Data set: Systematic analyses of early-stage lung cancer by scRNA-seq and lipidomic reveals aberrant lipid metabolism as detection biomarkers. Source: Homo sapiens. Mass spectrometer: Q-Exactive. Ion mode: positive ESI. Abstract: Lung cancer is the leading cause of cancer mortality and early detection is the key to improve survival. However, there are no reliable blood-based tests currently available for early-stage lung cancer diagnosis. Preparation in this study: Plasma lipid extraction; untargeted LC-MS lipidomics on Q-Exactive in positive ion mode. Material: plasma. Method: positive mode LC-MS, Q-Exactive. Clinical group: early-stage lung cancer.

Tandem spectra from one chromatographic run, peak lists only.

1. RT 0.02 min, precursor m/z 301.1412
strong (>30%): 301.1417
medium (5-30%): 106.0658
weak (<5%): 91.9328 102.0920 162.0797 228.8020

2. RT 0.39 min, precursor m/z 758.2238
strong (>30%): 73.0477 91.0581 149.0450 167.0557 184.0740 239.0950 299.0626 359.0281 503.1087
medium (5-30%): 86.0971 91.9325 225.0438 281.0500 285.0114 300.0636 344.9754 429.0903 758.2245

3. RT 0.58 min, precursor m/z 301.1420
strong (>30%): 301.1418
medium (5-30%): 106.0658
weak (<5%): 102.0918 229.0424

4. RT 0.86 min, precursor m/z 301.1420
strong (>30%): 301.1418
medium (5-30%): 91.9315 106.0656
weak (<5%): 59.9431 91.9366 98.9761 102.0920 163.8958 241.8521 254.9229

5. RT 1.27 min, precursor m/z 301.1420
strong (>30%): 301.1420
medium (5-30%): 106.0656
weak (<5%): 56.8973 59.9682 91.9327 102.0919 105.0015 216.1576 222.2048 236.9857 296.0032

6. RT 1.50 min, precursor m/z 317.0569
strong (>30%): 231.0558 289.0614 317.0565
medium (5-30%): 243.0556
weak (<5%): 57.9600 59.0611 91.9309 102.0914 155.1611 169.0557 183.0703 187.0657 198.0188 211.1383 232.0605 261.0664 271.0496 290.0647

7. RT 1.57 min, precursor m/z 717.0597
strong (>30%): 91.9319 177.0433 179.0409 181.0380 285.0471 287.0443 289.0417 340.0463 342.0459
medium (5-30%): 71.0380 73.0349 88.0642 90.0616 283.0471 338.0513 393.0502 395.0466 451.6859

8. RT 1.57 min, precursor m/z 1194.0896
strong (>30%): 177.0438 179.0410 283.0514 285.0475 287.0442 336.0541 338.0497 340.0472 391.0545 393.0506 444.0579 446.0555 711.0703 713.0647 715.0651 819.0820
medium (5-30%): 342.0465 821.0700

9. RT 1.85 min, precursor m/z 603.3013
strong (>30%): 59.0613 171.0841 305.1576
medium (5-30%): 306.1609 321.1310 322.1342 323.1691
weak (<5%): 88.1127 91.9294 97.0479 111.0630 127.0584 153.0738 273.0006 304.1242 304.1573 305.1006 305.1225

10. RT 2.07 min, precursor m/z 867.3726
strong (>30%): 453.1679
medium (5-30%): 91.9282 91.9342 437.1941 454.1717
weak (<5%): 70.0664 110.8603 186.9807 195.9236 395.7655 405.2525 711.0988 802.6433 829.6621 847.9642

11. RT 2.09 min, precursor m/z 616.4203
strong (>30%): 202.2170 203.0375
medium (5-30%): 202.1226 203.2203
weak (<5%): 57.0708 59.0613 62.0609 71.0863 85.1020 184.2059 297.1257

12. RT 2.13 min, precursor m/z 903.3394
strong (>30%): 489.1336
medium (5-30%): 98.9759 116.9866 124.9914 143.0018 161.0123 185.0123 233.0488 251.0595 259.0646 277.0750 453.1584 471.1694 490.1359
weak (<5%): 203.0230 295.0833 437.1960 438.2000

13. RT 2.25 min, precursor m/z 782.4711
strong (>30%): 256.2637 318.3006
medium (5-30%): 88.0763 319.3038
weak (<5%): 70.0660 91.9312 102.0919 184.0738 257.2670 300.2908 693.2450

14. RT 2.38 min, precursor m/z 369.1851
strong (>30%): 83.0499 85.0292 274.2743 313.1204
medium (5-30%): 91.9292 175.0159 257.0579 275.2784 369.1827
weak (<5%): 55.0552 57.0708 59.0614 60.0817 100.0766 109.1017 147.1171 227.0465 314.1221

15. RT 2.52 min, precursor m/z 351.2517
strong (>30%): 59.0613 351.2502
medium (5-30%): 80.9484 88.1125 91.9321

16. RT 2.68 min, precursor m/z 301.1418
strong (>30%): 301.1421
medium (5-30%): 102.0919 106.0656 256.2638
weak (<5%): 91.9323 146.1187 226.2525 255.1139 257.2665

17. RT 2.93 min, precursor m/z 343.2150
strong (>30%): 59.0613
medium (5-30%): 301.1418 302.1450
weak (<5%): 91.9283 91.9343 163.0759

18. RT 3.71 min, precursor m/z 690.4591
strong (>30%): 259.1695
medium (5-30%): 59.0613 203.1069 260.1736
weak (<5%): 57.0709 74.8944 91.9303 104.1076 113.8713 184.0730 247.2206 259.1411

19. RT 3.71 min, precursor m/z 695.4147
strong (>30%): 59.0612 91.9294 695.4146
medium (5-30%): 91.9357 102.1268 257.7728 301.0428 377.2591 397.1565 443.2372 598.7266

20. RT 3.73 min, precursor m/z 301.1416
strong (>30%): 282.2795 283.2826 301.1420
medium (5-30%): 86.0608 100.0763
weak (<5%): 57.0708 57.9439 58.0663 70.0661 71.0866 91.9290 91.9342 102.0920 106.0656 118.0869 282.3036

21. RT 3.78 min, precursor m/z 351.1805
strong (>30%): 147.0807
medium (5-30%): 59.0613 91.9317 169.0861
weak (<5%): 56.0577 58.9185 81.0702 97.0653 135.0781 148.0837 151.0763

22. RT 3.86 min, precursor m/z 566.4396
strong (>30%): 256.2638 507.2727 566.4411
medium (5-30%): 88.0762 508.2738
weak (<5%): 51.0135 69.8962 70.0660 83.0611 91.9297 102.0920 104.1078 239.8932 257.2687 455.6925 474.0896

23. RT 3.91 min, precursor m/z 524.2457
strong (>30%): 184.0737
medium (5-30%): 86.0972 125.0002 185.0772 186.0782 524.2500
weak (<5%): 59.0612 60.0816 87.1003 91.9281 91.9347 104.1076

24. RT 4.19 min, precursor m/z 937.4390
strong (>30%): 301.1417 659.2872
medium (5-30%): 91.9325 104.1077 660.2892
weak (<5%): 105.1058 299.8080 302.1465 490.9220 619.5081 675.4756 694.6841

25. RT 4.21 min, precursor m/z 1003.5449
strong (>30%): 659.2874
medium (5-30%): 91.9335 104.1076 367.2463 660.2894
weak (<5%): 91.9274 138.8355 184.0736 368.2489 548.9704 968.0516

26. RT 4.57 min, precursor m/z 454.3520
strong (>30%): 413.2666 454.3506
medium (5-30%): 59.0615 91.9334 176.1289 301.1422 414.2698
weak (<5%): 57.0711 88.1130 91.9283 116.1451 189.0166 199.1064 433.1403

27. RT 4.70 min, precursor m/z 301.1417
strong (>30%): 301.1422
medium (5-30%): 106.0659
weak (<5%): 91.9311 102.0922 133.9586

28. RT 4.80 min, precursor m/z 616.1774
strong (>30%): 557.1638 616.1774
medium (5-30%): 59.0613 498.1505 558.1678
weak (<5%): 61.9076 73.0294 90.8801 91.9339 95.0299 102.1282 104.1074 119.0495 201.2364 321.2061 497.1485 499.1571 560.5705

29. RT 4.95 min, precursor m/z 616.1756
strong (>30%): 557.1636 616.1775
medium (5-30%): 498.1508 499.1554 558.1683
weak (<5%): 59.0614 61.9049 61.9076 76.9737 91.9321 95.9609 104.1076 173.8731 317.8011 556.1709 557.0884

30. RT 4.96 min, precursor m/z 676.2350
strong (>30%): 557.1644 616.1772
medium (5-30%): 498.1513 558.1667 617.1804
weak (<5%): 59.0613 61.9048 61.9078 91.9288 91.9343 184.0747 497.1404 499.1555

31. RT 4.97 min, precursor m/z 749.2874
strong (>30%): 557.1673 616.1799
medium (5-30%): 91.9285 91.9336 191.1439 271.9785 617.1802
weak (<5%): 59.0613 63.9755 81.1138 111.0643 258.8128 495.2938

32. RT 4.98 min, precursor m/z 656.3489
strong (>30%): 557.1637 616.1772
medium (5-30%): 73.0294 91.9340 175.0166 331.1320 498.1521 639.3198
weak (<5%): 57.0712 59.0613 83.0501 89.0605 117.0109 181.0266 266.8027 377.0928 433.1578 583.2609

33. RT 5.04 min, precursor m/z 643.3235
strong (>30%): 59.0613 299.1392
medium (5-30%): 91.9344 271.1433 300.1429
weak (<5%): 73.0292 91.9279 104.1077 487.2775 546.3481 585.2692

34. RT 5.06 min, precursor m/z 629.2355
strong (>30%): 331.1034
medium (5-30%): 73.0291 91.9302 332.1058 343.1028 629.2343
weak (<5%): 59.0612 67.9163 71.0860 89.0606 93.9584 104.1071 314.0029 379.2189 498.1476 539.1594 571.1832 582.1162

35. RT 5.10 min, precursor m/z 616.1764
strong (>30%): 498.1507 557.1641 616.1772
medium (5-30%): 499.1599 558.1653
weak (<5%): 59.0610 61.9048 61.9076 73.0293 91.9284 91.9333 104.1073 153.0693 182.8347 488.2899 497.1434 528.1299 556.1666

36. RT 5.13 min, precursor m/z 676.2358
strong (>30%): 557.1642 616.1774
medium (5-30%): 498.1506 558.1655 617.1804
weak (<5%): 61.9077 91.9331 104.1077 497.1469 499.1534 557.0771

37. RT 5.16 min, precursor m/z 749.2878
strong (>30%): 557.1625 616.1776
medium (5-30%): 91.9320 104.1076 389.2241 498.1516 501.5084 617.1837
weak (<5%): 62.9358

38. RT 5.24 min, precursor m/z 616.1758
strong (>30%): 498.1508 557.1640 616.1776
medium (5-30%): 558.1634
weak (<5%): 61.9048 61.9075 88.1126 91.9314 104.1077 226.0283 328.1455 339.8808 408.8038 488.2789 497.1433 498.2218 499.1552 547.3554

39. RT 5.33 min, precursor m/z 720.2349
strong (>30%): 557.1646 616.1773
medium (5-30%): 91.9331 337.2038 351.2216 355.2161 369.2318 498.1542 617.1770 681.4994
weak (<5%): 59.0614 86.0973 319.1931 338.2100 352.2238 370.2351 616.0755 682.5024

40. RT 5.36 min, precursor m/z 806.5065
strong (>30%): 184.0737
medium (5-30%): 86.0971 91.9320 125.0002 510.2267 748.4490 749.4600
weak (<5%): 59.0613 60.0815 74.0710 104.1077 271.9961 408.8723 480.9268 549.8733 717.5931

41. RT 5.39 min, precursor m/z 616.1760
strong (>30%): 557.1638 616.1772
medium (5-30%): 498.1512 558.1666
weak (<5%): 59.0610 61.9075 91.9339 104.1076 192.8758 225.7716 367.1331 372.9597 497.1431 499.1544 543.1500

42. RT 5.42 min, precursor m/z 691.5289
strong (>30%): 691.5312
medium (5-30%): 59.0613 91.9289 91.9351
weak (<5%): 117.9173 171.0059 184.0737 453.2990 518.4113 631.2021

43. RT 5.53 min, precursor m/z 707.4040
strong (>30%): 59.0612
medium (5-30%): 91.9313 201.1467 256.2637 257.2671
weak (<5%): 62.0232 81.9371 201.0639 386.0032 553.0682 624.4073

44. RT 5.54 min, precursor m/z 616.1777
strong (>30%): 557.1640 616.1777
medium (5-30%): 498.1512 558.1666
weak (<5%): 59.0612 61.9078 91.9315 124.9890 140.0864 229.9678 484.1421 497.1386 499.1548 557.2473

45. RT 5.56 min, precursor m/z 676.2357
strong (>30%): 557.1641 616.1771
medium (5-30%): 59.0613 498.1512 558.1656 617.1805
weak (<5%): 91.9291 91.9350 445.4937 499.1526 599.1133 615.1852

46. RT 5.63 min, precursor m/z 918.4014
strong (>30%): 521.1415 656.1703
medium (5-30%): 184.0739 498.1522 522.1437 594.1697 638.1594 657.1739
weak (<5%): 72.9085 75.0880 91.9288 91.9343 325.3109 356.4388 550.1839 579.1435 612.1790 639.1725

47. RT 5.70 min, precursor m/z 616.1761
strong (>30%): 498.1508 557.1643 616.1774
medium (5-30%): 558.1669
weak (<5%): 57.0128 59.0297 59.0612 61.9049 61.9077 76.9917 91.9311 166.8387 191.8504 418.1674 497.1501 499.1564 543.3718 557.2336

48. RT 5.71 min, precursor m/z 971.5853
strong (>30%): 184.0736 971.5873
medium (5-30%): 86.0972 125.0002 529.2817
weak (<5%): 84.0563 91.9333 107.9557 108.0669 219.1747 241.2566 259.1709 443.2411 547.4354 693.3985

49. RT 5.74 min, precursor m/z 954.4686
strong (>30%): 184.0735 557.1659 616.1778
medium (5-30%): 86.0971 617.1790
weak (<5%): 91.9318 104.1071 115.0228 125.0007 239.9849 287.9932 558.1699

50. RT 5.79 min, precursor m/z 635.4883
strong (>30%): 635.4854
medium (5-30%): 56.8908 59.0500 59.0612 60.9635 91.9289 91.9345 241.1989 269.7152 383.9041 387.0723 443.8593

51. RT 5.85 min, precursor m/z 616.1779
strong (>30%): 498.1505 557.1643 616.1776
medium (5-30%): 558.1683
weak (<5%): 59.0612 61.9077 66.8977 91.9307 193.0085 212.1283 497.1473 499.1522

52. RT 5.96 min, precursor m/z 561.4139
strong (>30%): 561.4126
medium (5-30%): 59.0615 91.9291 91.9345
weak (<5%): 84.9402 269.9521 443.3705

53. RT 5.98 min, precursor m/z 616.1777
strong (>30%): 498.1489 557.1644 616.1771
medium (5-30%): 59.0611 91.9326 558.1659
weak (<5%): 106.1210 309.9745 375.9078 499.1567 546.6504

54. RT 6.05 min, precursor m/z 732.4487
strong (>30%): 59.0613 91.9339 674.3948
medium (5-30%): 69.9342 181.0257 236.7786 262.7694 494.2489 567.7653 675.3989

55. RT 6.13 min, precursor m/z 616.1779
strong (>30%): 498.1509 557.1638 616.1777
medium (5-30%): 91.9300 558.1658
weak (<5%): 59.0614 135.0478 196.2347 499.1550 575.6278

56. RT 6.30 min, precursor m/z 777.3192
strong (>30%): 116.1435 616.1793
medium (5-30%): 374.8432 501.5829 557.1647 617.1819 631.9068 733.0382
weak (<5%): 59.0614 74.8774 91.9337 113.1346 130.8768 136.1191 194.8203 544.5364

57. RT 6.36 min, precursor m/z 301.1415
strong (>30%): 301.1418
medium (5-30%): 106.0656
weak (<5%): 82.0412 91.9296 91.9344 176.9345 183.8994 251.1619 289.6997 292.9954

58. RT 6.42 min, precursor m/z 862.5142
strong (>30%): 184.0737
medium (5-30%): 86.0971 91.9308 125.0001 862.5210
weak (<5%): 60.0814 124.1397 125.9843 771.2014

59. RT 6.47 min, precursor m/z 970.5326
strong (>30%): 184.0738
medium (5-30%): 86.0972 125.0008 970.5331
weak (<5%): 91.9323 104.1075 109.9546 185.0773 236.0637 388.2140 624.3889 922.8109

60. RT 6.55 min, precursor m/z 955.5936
strong (>30%): 184.0736 955.5934
medium (5-30%): 86.0971 125.0006
weak (<5%): 85.8829 91.9320 155.1143 185.0786 219.1749 298.9772 301.1788 369.2070 419.9054 558.7479 677.4081

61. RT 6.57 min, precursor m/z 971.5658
strong (>30%): 184.0736 971.5618
medium (5-30%): 86.0970 91.9322 124.9999
weak (<5%): 69.9573 117.9595 134.9510 197.2209 324.8169 332.6688 448.4446 807.2726 847.9208 933.0308 948.9759

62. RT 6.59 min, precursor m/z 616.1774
strong (>30%): 498.1501 557.1648 616.1778
medium (5-30%): 59.0612 91.9302 558.1681
weak (<5%): 91.9353 119.0079 133.9773 222.8993 243.9208 433.4060 453.5140 499.1541 512.7208 544.6708

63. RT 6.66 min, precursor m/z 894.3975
strong (>30%): 521.1408 656.1696
medium (5-30%): 184.0736 522.1444 594.1688 638.1602 657.1681
weak (<5%): 72.9083 91.9332 229.1218 498.1565 639.1653 648.3525

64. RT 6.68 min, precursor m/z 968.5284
strong (>30%): 184.0736
medium (5-30%): 86.0971 125.0002 968.5314
weak (<5%): 71.0738 91.9330 98.9850 104.1076 185.0772 932.5370

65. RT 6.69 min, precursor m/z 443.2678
strong (>30%): 59.0612
medium (5-30%): 177.0340 323.2261 341.2365 359.2458 443.2664
weak (<5%): 57.0707 71.0865 91.9296 91.9345 119.0857 159.0239 177.1547 342.2409 377.2495 401.2863 404.9633 406.2591

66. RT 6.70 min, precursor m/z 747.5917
strong (>30%): 747.5931
weak (<5%): 83.0667 91.9290 91.9351 136.0000 184.0738 278.2301 414.7359 448.1376 478.0296 629.9738

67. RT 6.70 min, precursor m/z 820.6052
strong (>30%): 184.0737
medium (5-30%): 86.0972 125.0002 802.6021
weak (<5%): 60.0819 91.9303 104.1075 185.0781 341.2378 784.5858 803.6039 820.6060

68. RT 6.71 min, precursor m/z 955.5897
strong (>30%): 184.0737 955.5925
medium (5-30%): 86.0972 125.0000 219.1747 301.1783 677.4041
weak (<5%): 71.0737 91.9336 104.1078 185.0771 259.1707 369.2057 427.2482 443.2422 473.2534 703.4179 899.5273

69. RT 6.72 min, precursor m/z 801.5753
strong (>30%): 341.2367 359.2472 443.2683
medium (5-30%): 323.2251 342.2400 397.2639 415.2726 444.2716
weak (<5%): 59.0613 91.9344 131.0019 149.0123 184.0735 360.2498 364.2518 663.5266 681.5328 755.5706

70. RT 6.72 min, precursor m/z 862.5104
strong (>30%): 184.0736
medium (5-30%): 86.0972 125.0002 862.5131
weak (<5%): 60.0816 71.0737 91.9282 91.9340 185.0773

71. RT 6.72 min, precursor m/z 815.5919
strong (>30%): 341.2366 359.2473 457.2843
medium (5-30%): 86.0971 184.0734 323.2257 342.2413 415.2735 458.2859
weak (<5%): 91.9324 149.0122 191.0231 324.2306 360.2483 364.2533 397.2633 663.5242 755.5695

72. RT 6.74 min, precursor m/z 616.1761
strong (>30%): 498.1512 557.1645 616.1776
medium (5-30%): 499.1526 558.1673
weak (<5%): 59.0612 61.9076 91.9300 157.8428 184.9824 323.8753 337.2346 497.1461 528.3484

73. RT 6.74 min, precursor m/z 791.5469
strong (>30%): 184.0736 341.2366 359.2473
medium (5-30%): 86.0972 323.2253 342.2401 397.2621 415.2732 433.2395 663.5275 681.5334 755.5707
weak (<5%): 125.0005 324.2304 360.2507 364.2538 756.5657 791.5508

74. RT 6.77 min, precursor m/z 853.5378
strong (>30%): 228.9691 246.9798 341.2365 495.2311
medium (5-30%): 91.9326 131.0017 149.0125 184.0735 323.2251 359.2473 496.2366 853.5424
weak (<5%): 316.7509 342.2420 361.2787 477.2207 513.2410 684.9431
